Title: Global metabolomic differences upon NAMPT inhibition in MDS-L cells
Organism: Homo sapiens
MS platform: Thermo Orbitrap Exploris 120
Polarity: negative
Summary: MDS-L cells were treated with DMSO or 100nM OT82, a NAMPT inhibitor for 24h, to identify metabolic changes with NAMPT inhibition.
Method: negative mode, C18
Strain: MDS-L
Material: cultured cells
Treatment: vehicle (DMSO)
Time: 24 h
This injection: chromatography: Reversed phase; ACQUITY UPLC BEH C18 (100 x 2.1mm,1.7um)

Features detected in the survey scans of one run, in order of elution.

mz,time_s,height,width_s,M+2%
727.020,49,3.3e5,2,-
657.499,49,3.2e5,4,-
623.982,49,3.1e5,4,-
687.007,49,3.0e5,6,-
294.093,49,2.9e5,2,-
787.988,49,2.8e5,4,-
825.976,49,2.6e5,4,-
698.978,49,2.3e5,5,-
833.486,49,2.3e5,3,-
912.953,49,2.3e5,7,-
758.967,49,2.2e5,4,-
481.983,49,1.9e5,5,-
803.962,49,1.9e5,3,-
925.019,49,1.8e5,4,-
93.021,49,1.7e5,4,-
970.993,49,1.7e5,4,-
881.972,49,1.7e5,4,-
717.998,49,1.6e5,4,-
751.482,49,1.6e5,4,-
754.006,49,1.5e5,3,-
293.012,49,1.5e5,5,-
857.969,49,1.3e5,2,-
770.948,49,1.2e5,3,-
798.044,49,3.6e5,5,-
865.028,49,3.4e5,4,-
493.994,49,3.1e5,5,-
809.022,49,3.1e5,4,-
630.960,49,2.9e5,6,-
895.998,49,2.8e5,3,-
458.100,49,2.8e5,1,-
657.976,49,2.5e5,2,-
944.006,49,2.3e5,4,-
932.027,49,2.3e5,3,-
777.967,49,2.1e5,4,-
726.977,49,2.0e5,5,-
866.978,49,2.0e5,4,-
934.954,49,2.0e5,2,-
652.962,49,1.9e5,3,-
831.035,49,1.9e5,2,-
850.525,49,1.9e5,4,-
744.474,49,1.8e5,3,-
858.011,49,1.7e5,4,-
679.010,49,1.6e5,2,-
662.471,49,1.6e5,3,-
120.032,49,1.4e5,22,-
725.987,49,1.4e5,5,-
769.007,49,1.4e5,4,-
480.991,49,1.3e5,2,-
913.037,49,1.3e5,2,-
587.476,49,1.3e5,4,-
121.030,49,1.3e5,6,-
755.976,49,1.3e5,4,-
947.032,49,1.3e5,5,-
691.970,49,1.2e5,3,-
142.996,49,1.1e5,5,-
851.004,49,1.1e5,4,-
464.959,49,1.1e5,5,-
849.939,49,1.0e5,2,-
650.013,49,3.7e5,5,-
873.985,49,3.2e5,3,-
802.014,49,2.7e5,4,-
721.959,49,2.1e5,4,-
792.484,49,1.7e5,4,-
561.981,49,1.6e5,4,-
891.528,49,1.6e5,1,-
553.993,49,1.4e5,5,-
741.005,49,1.2e5,3,-
538.964,49,1.1e5,2,-
261.985,49,1.1e5,2,-
716.997,50,3.9e5,6,-
486.007,50,3.7e5,6,-
832.983,50,3.5e5,4,-
686.018,50,2.6e5,4,-
838.043,50,2.5e5,3,-
761.013,50,2.4e5,2,-
914.987,50,2.2e5,4,-
904.964,50,1.8e5,4,-
751.960,50,1.7e5,3,-
893.954,50,1.6e5,2,-
606.970,50,1.5e5,4,-
735.006,50,1.5e5,2,-
903.985,50,1.5e5,4,-
951.994,50,1.4e5,2,-
747.489,50,1.4e5,5,-
596.954,50,1.4e5,2,-
538.975,50,1.3e5,5,-
705.986,50,3.1e5,4,-
103.040,50,3.0e5,7,-
961.047,50,2.6e5,5,-
899.012,50,2.1e5,3,-
810.002,50,2.0e5,3,-
695.963,50,2.0e5,5,-
915.966,50,1.7e5,3,-
862.506,50,1.5e5,3,-
860.937,50,1.4e5,6,-
740.979,50,1.4e5,3,-
955.987,50,1.2e5,3,-
795.975,50,1.1e5,3,-
799.969,50,2.4e5,4,-
904.009,50,2.3e5,4,-
